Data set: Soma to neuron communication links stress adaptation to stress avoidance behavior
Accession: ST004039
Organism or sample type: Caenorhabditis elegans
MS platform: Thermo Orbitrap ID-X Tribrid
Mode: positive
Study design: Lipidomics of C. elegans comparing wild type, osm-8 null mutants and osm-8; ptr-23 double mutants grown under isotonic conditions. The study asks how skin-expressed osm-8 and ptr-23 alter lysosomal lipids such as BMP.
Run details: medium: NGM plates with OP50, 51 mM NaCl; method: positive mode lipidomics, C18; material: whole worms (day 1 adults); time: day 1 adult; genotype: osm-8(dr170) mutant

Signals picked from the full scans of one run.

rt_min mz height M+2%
6.30 508.2754 9.9e4 -
6.30 497.2358 9.7e4 -
6.30 441.2464 9.4e4 -
6.30 404.3006 9.4e4 -
6.33 818.5908 4.2e5 -
6.33 834.5642 3.6e5 -
6.33 434.2749 3.2e5 -
6.33 289.1646 1.2e5 -
6.33 460.3270 1.2e5 -
6.35 788.5225 4.1e5 -
6.35 784.5131 1.3e5 -
6.35 518.3322 1.3e5 -
6.35 365.2366 1.1e5 -
6.35 465.2894 1.0e5 -
6.35 420.3190 9.8e4 -
6.38 834.5280 3.0e5 -
6.38 446.2748 2.7e5 -
6.40 377.2364 1.2e5 -
6.40 322.2224 1.0e5 -
6.45 312.3262 3.6e5 -
6.45 465.3183 2.4e5 -
6.45 802.5955 1.8e5 -
6.45 842.5906 1.2e5 -
6.48 486.4518 7.9e5 -
6.48 488.3946 4.4e5 -
6.48 419.3155 3.3e5 -
6.48 386.2538 2.1e5 -
6.48 756.5171 1.6e5 -
6.48 814.5596 1.5e5 -
6.48 798.5048 1.2e5 -
6.50 538.3869 3.4e5 -
6.50 738.5070 2.7e5 -
6.50 350.2537 1.2e5 -
6.50 775.5315 1.1e5 -
6.50 269.1384 1.0e5 -
6.53 798.5644 6.1e5 -
6.53 385.3313 2.2e5 -
6.53 774.5637 1.2e5 -
6.53 281.1749 1.1e5 -
6.53 458.3477 9.5e4 -
6.53 805.5790 9.3e4 -
6.55 688.4911 1.6e5 -
6.55 276.1806 1.3e5 -
6.55 813.5470 1.0e5 -
6.55 702.5362 9.9e4 -
6.58 338.3419 5.0e5 -
6.58 838.5590 4.7e5 -
6.58 814.5382 3.3e5 -
6.58 726.5069 2.9e5 -
6.58 823.5676 2.1e5 -
6.58 960.6139 1.7e5 -
6.60 383.3885 5.2e5 -
6.60 800.5805 5.0e5 -
6.60 849.0220 2.3e5 -
6.60 864.4950 2.0e5 -
6.60 930.5231 1.8e5 -
6.63 1365.9574 5.6e5 -
6.63 461.3669 4.5e5 -
6.63 824.5800 2.4e5 -
6.63 694.4678 1.4e5 -
6.63 271.1904 1.1e5 -
6.66 810.5285 3.8e5 -
6.66 776.5434 1.7e5 -
6.66 854.5903 1.6e5 -
6.66 328.2119 1.5e5 -
6.66 722.4994 1.4e5 -
6.66 512.4675 1.2e5 -
6.66 406.2072 9.8e4 -
6.68 875.5383 3.0e5 -
6.68 772.5124 1.8e5 -
6.68 347.2259 1.5e5 -
6.68 767.6146 1.2e5 -
6.68 458.3113 1.0e5 -
6.71 810.5642 1.4e5 -
6.73 566.4415 1.3e5 -
6.76 786.5643 5.5e5 15
6.76 390.2487 5.4e5 -
6.76 404.2643 5.0e5 -
6.76 820.5485 2.8e5 -
6.76 536.3065 1.2e5 -
6.76 759.4977 1.2e5 -
6.76 351.2212 1.1e5 -
6.78 829.5837 7.0e5 -
6.78 842.5778 2.9e5 -
6.78 402.2850 1.8e5 -
6.78 827.5665 1.5e5 -
6.78 759.7480 1.1e5 -
6.78 516.3166 9.5e4 -
6.81 269.1385 1.2e5 -
6.81 357.1521 1.1e5 -
6.83 714.5069 2.1e5 -
6.83 440.4464 1.9e5 -
6.83 412.3422 1.5e5 -
6.83 955.6111 1.4e5 -
6.83 1012.3275 1.2e5 -
6.86 384.3836 6.4e5 -
6.86 830.5895 6.0e5 13
6.86 1433.4150 1.5e5 -
6.86 717.4614 1.1e5 -
6.88 814.5952 1.3e5 -
6.88 756.5172 1.1e5 -
6.88 744.5174 9.4e4 -
6.93 752.5224 7.1e5 17
6.93 842.5910 1.3e5 -
6.96 762.5648 1.6e5 -
6.99 456.4411 1.7e5 -
6.99 778.5592 1.6e5 -
6.99 383.3058 1.2e5 -
6.99 262.1649 9.8e4 -
7.01 784.4913 5.4e5 21
7.01 474.3425 1.1e5 -
7.04 822.5641 3.0e5 -
7.04 670.4679 1.9e5 -
7.04 698.4991 1.8e5 -
7.04 836.5433 1.7e5 -
7.04 502.3375 1.4e5 -
7.04 548.3430 1.1e5 -
7.04 826.5596 1.0e5 -
7.06 702.5069 5.0e5 -
7.06 860.5910 2.5e5 -
7.06 717.2107 1.7e5 -
7.06 955.6112 1.4e5 -
7.09 440.4258 2.1e5 -
7.09 440.3898 1.9e5 -
7.09 717.4612 1.3e5 -
7.09 504.3531 1.2e5 -
7.11 812.5801 2.9e5 -
7.11 1433.9171 1.3e5 -
7.14 422.3993 2.5e5 -
7.14 758.5331 2.2e5 -
7.14 780.5170 1.9e5 -
7.16 520.3475 1.3e5 -
7.16 674.9238 1.2e5 -
7.16 761.5521 9.5e4 -
7.19 466.4255 4.3e5 -
7.19 899.2282 2.8e5 -
7.19 675.1746 1.3e5 -
7.19 1348.3402 1.1e5 -
7.21 332.2432 1.5e5 -
7.21 724.5146 1.4e5 -
7.21 812.5200 1.4e5 -
7.21 314.1963 1.3e5 -
7.21 449.2943 1.3e5 -
7.21 1087.6480 1.1e5 -
7.21 316.2483 1.0e5 -
7.24 480.3167 1.2e5 -
7.24 272.1857 1.1e5 -
7.24 696.4838 1.0e5 -
7.26 836.5796 2.2e5 -
7.26 812.5434 1.2e5 -
7.26 526.4106 1.1e5 -
7.26 302.1599 1.0e5 -
7.29 800.5801 5.5e5 -
7.29 798.5282 5.4e5 -
7.29 832.6064 2.2e5 -
7.29 886.6061 1.8e5 -
7.32 442.4619 4.0e5 -
7.32 464.2854 3.7e5 -
7.32 707.5932 3.0e5 -
7.32 830.5893 2.1e5 -
7.32 828.5019 1.2e5 -
7.34 584.4521 8.9e5 -
7.34 379.3935 7.7e5 -
7.34 419.3859 4.3e5 -
7.34 414.4305 2.5e5 -
7.34 361.3829 1.5e5 -
7.34 391.2523 1.2e5 -
7.34 383.2426 1.0e5 -
7.37 359.2066 9.9e4 -
7.37 486.3060 9.6e4 -
7.39 406.2436 6.5e5 -
7.39 446.3112 2.3e5 -
7.39 409.2631 1.3e5 -
7.42 728.5224 7.2e5 11
7.42 350.2173 5.9e5 -
7.42 741.5260 5.0e5 -
7.42 334.2225 4.4e5 -
7.42 374.2538 2.8e5 -
7.42 905.5148 2.8e5 -
7.42 399.3832 2.6e5 -
7.42 294.1912 2.1e5 -
7.42 883.5327 1.7e5 -
7.42 690.5068 1.2e5 -
7.44 346.2225 6.3e5 -
7.44 916.5485 3.7e5 -
7.44 888.5176 2.6e5 -
7.44 702.5068 2.5e5 -
7.44 388.2331 2.3e5 -
7.44 774.5044 1.8e5 -
7.44 476.3217 1.5e5 -
7.44 474.2696 1.2e5 -
7.44 929.5437 1.2e5 -
7.47 760.5487 4.1e5 -
7.47 397.3213 1.5e5 -
7.49 366.3730 3.8e5 -
7.49 450.3061 2.2e5 -
7.49 422.2385 1.5e5 -
7.49 710.4911 1.3e5 -
7.49 442.2647 1.0e5 -
7.49 483.2564 9.6e4 -
